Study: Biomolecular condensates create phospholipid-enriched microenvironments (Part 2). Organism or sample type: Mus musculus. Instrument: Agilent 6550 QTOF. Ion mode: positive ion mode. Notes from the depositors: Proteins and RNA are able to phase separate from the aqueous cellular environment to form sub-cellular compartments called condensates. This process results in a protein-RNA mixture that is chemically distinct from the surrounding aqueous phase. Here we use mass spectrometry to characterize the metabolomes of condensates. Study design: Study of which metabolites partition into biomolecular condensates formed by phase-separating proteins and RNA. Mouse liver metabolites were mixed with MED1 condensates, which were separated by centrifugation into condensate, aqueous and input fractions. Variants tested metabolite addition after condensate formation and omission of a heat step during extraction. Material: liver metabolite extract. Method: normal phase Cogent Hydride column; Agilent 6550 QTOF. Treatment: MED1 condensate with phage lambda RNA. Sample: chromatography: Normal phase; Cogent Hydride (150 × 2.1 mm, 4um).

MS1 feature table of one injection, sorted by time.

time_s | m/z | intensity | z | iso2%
58 | 97.1 | 2.8e4 | - | -
58 | 281.2 | 2.5e4 | - | -
58 | 395.3 | 2.3e4 | - | -
58 | 179.1 | 2.3e4 | - | -
58 | 439.4 | 2.3e4 | - | -
58 | 411.3 | 2.1e4 | - | -
58 | 193.1 | 2.0e4 | - | -
58 | 309.3 | 1.9e4 | - | -
58 | 372.2 | 1.7e4 | - | -
58 | 444.4 | 1.7e4 | - | -
58 | 423.4 | 1.5e4 | - | -
58 | 253.1 | 1.5e4 | - | -
58 | 239.1 | 1.4e4 | - | -
58 | 510.5 | 1.4e4 | - | -
58 | 100.1 | 1.4e4 | - | -
58 | 454.4 | 1.4e4 | - | -
58 | 331.2 | 1.3e4 | - | -
58 | 468.4 | 1.3e4 | - | -
58 | 437.4 | 1.3e4 | - | -
58 | 509.5 | 1.2e4 | - | -
58 | 208.1 | 1.1e4 | - | -
58 | 147.1 | 1.0e4 | - | -
58 | 261.2 | 9.5e3 | - | -
59 | 211.1 | 3.8e4 | - | -
59 | 287.2 | 3.7e4 | - | -
59 | 95.1 | 3.1e4 | - | -
59 | 267.2 | 2.9e4 | - | -
59 | 545.3 | 2.8e4 | - | -
59 | 251.2 | 2.8e4 | - | -
59 | 295.2 | 2.7e4 | - | -
59 | 109.1 | 2.7e4 | - | -
59 | 139.1 | 2.0e4 | - | -
59 | 343.2 | 2.0e4 | - | -
59 | 284.2 | 1.9e4 | - | -
59 | 467.4 | 1.8e4 | - | -
59 | 119.1 | 1.7e4 | - | -
59 | 237.1 | 1.6e4 | - | -
59 | 370.3 | 1.6e4 | - | -
59 | 362.3 | 1.5e4 | - | -
59 | 349.2 | 1.5e4 | - | -
59 | 441.4 | 1.5e4 | - | -
59 | 481.5 | 1.5e4 | - | -
59 | 440.4 | 1.4e4 | - | -
59 | 207.1 | 1.4e4 | - | -
59 | 133.1 | 1.4e4 | - | -
59 | 166.1 | 1.3e4 | - | -
59 | 260.2 | 1.3e4 | - | -
59 | 153.1 | 1.1e4 | - | -
59 | 510.5 | 1.1e4 | - | -
59 | 163.1 | 1.1e4 | - | -
59 | 149.1 | 1.1e4 | - | -
59 | 451.4 | 1.1e4 | - | -
59 | 226.2 | 1.0e4 | - | -
60 | 370.3 | 3.6e4 | - | -
60 | 273.2 | 3.6e4 | - | -
60 | 167.1 | 3.6e4 | - | -
60 | 356.3 | 3.6e4 | - | -
60 | 225.1 | 3.4e4 | 1 | -
60 | 239.2 | 3.1e4 | - | -
60 | 215.1 | 3.1e4 | - | -
60 | 225.2 | 3.1e4 | 1 | -
60 | 385.3 | 3.1e4 | - | -
60 | 259.2 | 3.0e4 | - | -
60 | 237.2 | 2.8e4 | - | -
60 | 329.2 | 2.4e4 | - | -
60 | 281.2 | 2.4e4 | - | -
60 | 430.4 | 2.3e4 | - | -
60 | 468.4 | 2.3e4 | 1 | -
60 | 540.4 | 2.2e4 | - | -
60 | 413.4 | 2.1e4 | - | -
60 | 279.2 | 2.0e4 | - | -
60 | 426.4 | 1.8e4 | - | -
60 | 215.2 | 1.8e4 | - | -
60 | 335.2 | 1.7e4 | - | -
60 | 365.3 | 1.6e4 | - | -
60 | 311.2 | 1.6e4 | - | -
60 | 245.2 | 1.5e4 | - | -
60 | 151.1 | 1.5e4 | - | -
60 | 265.1 | 1.4e4 | - | -
60 | 495.5 | 1.3e4 | - | -
60 | 125.1 | 1.3e4 | - | -
60 | 323.2 | 1.3e4 | - | -
60 | 292.2 | 1.3e4 | - | -
60 | 455.4 | 1.2e4 | - | -
60 | 221.1 | 1.2e4 | - | -
60 | 155.1 | 1.1e4 | - | -
60 | 429.2 | 1.1e4 | - | -
60 | 479.5 | 1.1e4 | - | -
60 | 193.2 | 1.0e4 | - | -
60 | 157.1 | 1.0e4 | - | -
60 | 321.3 | 1.0e4 | - | -
60 | 101.1 | 1.0e4 | - | -
60 | 306.2 | 9.9e3 | - | -
60 | 465.4 | 9.6e3 | - | -
60 | 393.3 | 9.2e3 | - | -
60 | 382.4 | 9.0e3 | - | -
60 | 352.2 | 8.5e3 | - | -
61 | 223.2 | 3.6e4 | - | -
61 | 247.1 | 3.1e4 | - | -
61 | 211.2 | 2.9e4 | - | -
61 | 434.2 | 2.7e4 | - | -
61 | 399.3 | 2.5e4 | - | -
61 | 526.4 | 2.4e4 | - | -
61 | 512.4 | 2.3e4 | - | -
61 | 496.4 | 1.9e4 | - | -
61 | 139.1 | 1.8e4 | - | -
61 | 323.3 | 1.6e4 | - | -
61 | 318.2 | 1.4e4 | - | -
61 | 115.1 | 1.3e4 | - | -
61 | 165.1 | 1.3e4 | - | -
61 | 135.1 | 1.2e4 | - | -
61 | 247.2 | 1.1e4 | - | -
61 | 163.1 | 8.7e3 | - | -
62 | 547.3 | 3.9e4 | - | -
62 | 377.2 | 3.4e4 | - | -
62 | 302.3 | 3.0e4 | - | -
62 | 903.4 | 2.9e4 | 1 | -
62 | 582.3 | 2.9e4 | - | -
62 | 361.2 | 2.8e4 | - | -
62 | 518.3 | 2.8e4 | - | -
62 | 524.3 | 2.2e4 | - | -
62 | 265.2 | 2.1e4 | - | -
62 | 556.4 | 2.0e4 | - | -
62 | 570.5 | 1.8e4 | - | -
62 | 584.5 | 1.8e4 | - | -
62 | 600.5 | 1.5e4 | - | -
62 | 614.5 | 1.4e4 | - | -
62 | 376.3 | 1.3e4 | - | -
62 | 347.2 | 1.3e4 | - | -
62 | 365.3 | 1.3e4 | - | -
62 | 221.2 | 1.2e4 | - | -
62 | 401.3 | 1.2e4 | - | -
62 | 470.4 | 1.2e4 | - | -
62 | 418.3 | 1.0e4 | - | -
63 | 498.3 | 3.6e4 | 1 | -
63 | 480.3 | 3.2e4 | - | -
63 | 297.2 | 2.1e4 | - | -
63 | 482.4 | 2.1e4 | - | -
63 | 390.3 | 1.4e4 | - | -
64 | 295.2 | 2.8e4 | - | -
64 | 169.1 | 2.6e4 | - | -
64 | 414.4 | 2.3e4 | - | -
64 | 412.4 | 1.9e4 | - | -
64 | 348.2 | 1.4e4 | - | -
65 | 259.2 | 3.7e4 | - | -
65 | 416.3 | 2.6e4 | 1 | -
65 | 302.2 | 1.5e4 | - | -
65 | 441.4 | 1.2e4 | - | -
65 | 201.2 | 1.1e4 | - | -
65 | 231.2 | 1.1e4 | - | -
65 | 460.3 | 1.1e4 | - | -
65 | 173.1 | 9.3e3 | - | -
66 | 344.3 | 3.6e4 | 1 | -
66 | 515.3 | 3.6e4 | - | -
66 | 379.2 | 3.4e4 | - | -
66 | 279.2 | 1.8e4 | - | -
66 | 901.2 | 1.5e4 | - | -
66 | 188.1 | 1.1e4 | - | -
66 | 650.1 | 8.8e3 | - | -
67 | 223.2 | 3.5e4 | - | -
67 | 531.3 | 3.3e4 | - | -
67 | 397.3 | 2.6e4 | - | -
67 | 314.2 | 1.8e4 | - | -
67 | 426.4 | 1.8e4 | - | -
67 | 275.1 | 1.7e4 | - | -
67 | 141.1 | 1.4e4 | - | -
67 | 234.1 | 8.9e3 | - | -
68 | 274.2 | 2.9e4 | - | -
68 | 256.2 | 2.2e4 | - | -
68 | 155.1 | 2.0e4 | - | -
68 | 189.1 | 1.9e4 | - | -
68 | 223.1 | 1.4e4 | - | -
69 | 867.5 | 2.9e4 | 1 | -
69 | 270.3 | 2.6e4 | - | -
69 | 311.2 | 1.9e4 | - | -
69 | 332.1 | 1.8e4 | - | -
69 | 444.4 | 1.7e4 | - | -
69 | 359.3 | 1.1e4 | - | -
69 | 249.2 | 1.1e4 | - | -
69 | 470.4 | 1.1e4 | - | -
69 | 358.3 | 1.0e4 | - | -
69 | 418.3 | 9.9e3 | - | -
70 | 332.2 | 3.9e4 | 1 | -
70 | 209.2 | 3.8e4 | - | -
70 | 386.3 | 3.4e4 | - | -
70 | 402.3 | 3.3e4 | - | -
70 | 183.1 | 3.0e4 | - | -
70 | 197.2 | 2.5e4 | - | -
70 | 414.4 | 2.4e4 | - | -
70 | 354.2 | 1.9e4 | - | -
70 | 428.4 | 1.8e4 | - | -
70 | 831.5 | 1.8e4 | - | -
70 | 312.3 | 1.5e4 | - | -
70 | 481.5 | 1.3e4 | - | -
70 | 179.1 | 1.1e4 | - | -
70 | 240.2 | 9.6e3 | - | -
70 | 496.5 | 9.6e3 | - | -
70 | 114.1 | 9.5e3 | - | -
70 | 226.2 | 9.3e3 | - | -
70 | 157.1 | 9.2e3 | - | -
71 | 416.2 | 3.2e4 | - | -
71 | 273.2 | 3.2e4 | - | -
71 | 383.3 | 3.2e4 | - | -
71 | 288.2 | 3.1e4 | - | -
71 | 367.3 | 2.8e4 | - | -
71 | 384.3 | 2.8e4 | - | -
71 | 351.2 | 2.6e4 | - | -
71 | 227.1 | 2.5e4 | - | -
71 | 361.3 | 2.3e4 | - | -
71 | 304.2 | 2.3e4 | - | -
71 | 213.1 | 2.2e4 | - | -
71 | 265.2 | 2.2e4 | - | -
71 | 121.1 | 1.8e4 | - | -
71 | 290.2 | 1.7e4 | - | -
71 | 288.2 | 1.4e4 | - | -
71 | 383.0 | 1.3e4 | - | -
71 | 290.2 | 1.3e4 | - | -
71 | 401.3 | 1.1e4 | - | -
71 | 110.1 | 1.1e4 | - | -
71 | 451.4 | 9.4e3 | - | -
71 | 143.1 | 8.2e3 | - | -
72 | 358.3 | 3.9e4 | 1 | -
72 | 388.3 | 3.8e4 | 1 | -
72 | 167.1 | 3.6e4 | - | -
72 | 253.2 | 3.3e4 | 1 | -
72 | 345.1 | 3.2e4 | - | -
72 | 232.2 | 2.7e4 | - | -
72 | 185.1 | 2.6e4 | - | -
72 | 398.4 | 2.5e4 | - | -
72 | 153.1 | 2.4e4 | - | -
72 | 202.1 | 2.4e4 | - | -
72 | 242.2 | 2.2e4 | - | -
72 | 323.3 | 1.7e4 | - | -
72 | 362.3 | 1.6e4 | - | -
72 | 467.4 | 1.6e4 | - | -
72 | 334.2 | 1.5e4 | - | -
72 | 320.2 | 1.5e4 | - | -
72 | 209.1 | 1.4e4 | - | -
72 | 275.2 | 1.3e4 | - | -
72 | 214.2 | 1.2e4 | - | -
72 | 277.2 | 1.1e4 | - | -
72 | 235.2 | 1.0e4 | - | -
72 | 224.1 | 9.1e3 | - | -
72 | 393.4 | 8.5e3 | - | -
73 | 338.3 | 3.8e4 | - | -
73 | 337.3 | 3.8e4 | - | -
73 | 302.2 | 3.5e4 | 1 | -
73 | 258.2 | 3.3e4 | - | -
73 | 318.2 | 3.2e4 | 1 | -
73 | 244.2 | 3.2e4 | - | -
73 | 197.1 | 3.2e4 | - | -
73 | 216.2 | 2.8e4 | - | -
73 | 199.1 | 2.7e4 | - | -
73 | 111.0 | 2.6e4 | - | -
73 | 281.2 | 2.4e4 | - | -
73 | 399.3 | 2.3e4 | - | -
73 | 256.2 | 2.2e4 | - | -
73 | 428.4 | 2.0e4 | - | -
73 | 241.1 | 2.0e4 | - | -
73 | 279.2 | 2.0e4 | - | -
73 | 427.4 | 2.0e4 | - | -
73 | 286.3 | 2.0e4 | - | -
73 | 367.4 | 1.9e4 | - | -
73 | 165.1 | 1.9e4 | - | -
73 | 792.4 | 1.9e4 | - | -
73 | 183.1 | 1.7e4 | - | -
73 | 309.3 | 1.7e4 | - | -
73 | 328.3 | 1.6e4 | - | -
73 | 228.2 | 1.5e4 | - | -
73 | 323.3 | 1.5e4 | - | -
73 | 801.5 | 1.5e4 | - | -
73 | 218.1 | 1.5e4 | - | -
73 | 384.3 | 1.4e4 | - | -
73 | 274.2 | 1.4e4 | - | -
73 | 169.1 | 1.3e4 | - | -
73 | 803.5 | 1.3e4 | - | -
73 | 214.2 | 1.2e4 | - | -
73 | 135.1 | 1.1e4 | - | -
73 | 231.2 | 1.1e4 | - | -
73 | 177.1 | 1.1e4 | - | -
73 | 451.4 | 1.1e4 | - | -
73 | 386.4 | 1.1e4 | - | -
73 | 91.1 | 1.0e4 | - | -
73 | 387.3 | 9.8e3 | - | -
73 | 288.3 | 9.7e3 | - | -
73 | 382.4 | 8.8e3 | - | -
73 | 537.5 | 7.9e3 | - | -
74 | 816.4 | 3.2e4 | 1 | -
74 | 400.3 | 2.8e4 | - | -
74 | 845.3 | 2.7e4 | 1 | -
74 | 281.2 | 2.3e4 | - | -
74 | 750.3 | 2.2e4 | - | -
74 | 999.6 | 2.1e4 | - | -
74 | 340.3 | 1.9e4 | - | -
74 | 522.3 | 1.4e4 | - | -
74 | 441.4 | 1.4e4 | - | -
76 | 901.3 | 3.6e4 | - | -
76 | 853.4 | 3.5e4 | 1 | -
76 | 746.6 | 3.4e4 | 1 | -
76 | 711.3 | 3.2e4 | - | -
76 | 739.4 | 2.9e4 | - | -
76 | 978.8 | 1.3e4 | - | -
76 | 773.6 | 1.1e4 | - | -
77 | 683.3 | 2.0e4 | 1 | -
77 | 219.2 | 1.4e4 | - | -
77 | 658.5 | 1.3e4 | - | -
78 | 1342.9 | 3.9e4 | 1 | -
78 | 31.5 | 2.1e4 | - | -
78 | 607.4 | 1.4e4 | - | -
78 | 1384.7 | 1.1e4 | 1 | -
78 | 753.4 | 8.1e3 | - | -
79 | 31.6 | 2.3e4 | - | -
79 | 31.6 | 1.9e4 | - | -
79 | 634.5 | 1.1e4 | - | -
79 | 588.4 | 1.0e4 | - | -
79 | 679.4 | 9.0e3 | - | -
79 | 627.3 | 8.7e3 | - | -
79 | 725.3 | 8.6e3 | - | -
80 | 708.5 | 3.5e4 | 1 | -
80 | 586.4 | 2.2e4 | 1 | -
80 | 744.6 | 1.7e4 | 1 | -
80 | 1152.4 | 1.7e4 | 1 | -
81 | 171.1 | 3.2e4 | - | -
81 | 923.3 | 3.2e4 | 1 | -
81 | 930.4 | 2.3e4 | 1 | -
81 | 569.4 | 1.8e4 | - | -
81 | 695.4 | 1.6e4 | - | -
81 | 438.4 | 1.5e4 | - | -
81 | 429.3 | 1.3e4 | - | -
81 | 583.4 | 1.3e4 | 1 | -
81 | 363.3 | 1.3e4 | - | -
81 | 604.5 | 1.3e4 | - | -
81 | 335.3 | 1.2e4 | - | -
81 | 583.4 | 1.1e4 | 1 | -
81 | 727.6 | 1.1e4 | - | -
82 | 281.2 | 3.7e4 | - | -
82 | 381.3 | 2.8e4 | - | -
82 | 91.1 | 2.8e4 | - | -
82 | 279.2 | 2.7e4 | - | -
82 | 367.3 | 2.6e4 | - | -
82 | 358.3 | 2.5e4 | - | -
82 | 325.3 | 2.5e4 | - | -
82 | 584.5 | 1.8e4 | - | -
82 | 395.4 | 1.8e4 | - | -
82 | 423.4 | 1.5e4 | - | -
82 | 727.3 | 1.5e4 | 1 | -
82 | 426.4 | 1.5e4 | - | -
82 | 472.3 | 1.5e4 | - | -
82 | 610.5 | 1.4e4 | - | -
82 | 427.4 | 1.4e4 | - | -
82 | 748.5 | 1.3e4 | - | -
82 | 442.4 | 1.2e4 | - | -
82 | 713.3 | 1.1e4 | - | -
82 | 457.3 | 1.1e4 | - | -
82 | 155.1 | 1.1e4 | - | -
82 | 381.4 | 1.1e4 | - | -
82 | 430.4 | 1.1e4 | - | -
82 | 321.3 | 1.0e4 | - | -
82 | 465.4 | 1.0e4 | - | -
82 | 540.4 | 8.1e3 | - | -
83 | 294.2 | 3.8e4 | - | -
83 | 314.3 | 3.5e4 | - | -
83 | 279.2 | 3.2e4 | - | -
83 | 337.3 | 2.6e4 | - | -
83 | 397.3 | 2.6e4 | - | -
83 | 205.1 | 2.4e4 | - | -
83 | 309.2 | 2.1e4 | - | -
83 | 309.3 | 1.9e4 | - | -
83 | 221.1 | 1.9e4 | - | -
83 | 409.4 | 1.7e4 | - | -
83 | 295.3 | 1.5e4 | - | -
83 | 412.4 | 1.4e4 | - | -
83 | 481.4 | 1.1e4 | - | -
83 | 349.3 | 1.1e4 | - | -
83 | 498.5 | 9.6e3 | - | -
83 | 363.3 | 9.1e3 | - | -
83 | 461.4 | 9.0e3 | - | -
83 | 373.3 | 8.3e3 | - | -
84 | 325.2 | 3.9e4 | - | -
84 | 133.1 | 3.3e4 | - | -
84 | 279.2 | 3.1e4 | - | -
84 | 223.2 | 2.6e4 | - | -
84 | 149.1 | 1.9e4 | - | -
84 | 251.2 | 1.8e4 | - | -
84 | 171.1 | 1.5e4 | - | -
85 | 427.2 | 2.4e4 | - | -
86 | 398.2 | 3.8e4 | - | -
86 | 379.3 | 2.4e4 | - | -
87 | 703.7 | 3.8e4 | - | -
87 | 309.2 | 2.1e4 | - | -
88 | 312.3 | 3.7e4 | - | -
88 | 771.6 | 3.7e4 | - | -
88 | 193.2 | 3.5e4 | - | -
88 | 242.2 | 3.1e4 | - | -
88 | 256.2 | 3.1e4 | - | -
88 | 181.2 | 2.9e4 | - | -
88 | 431.4 | 2.7e4 | - | -
88 | 424.3 | 2.6e4 | - | -
88 | 1000.8 | 2.4e4 | - | -
88 | 224.2 | 2.3e4 | - | -
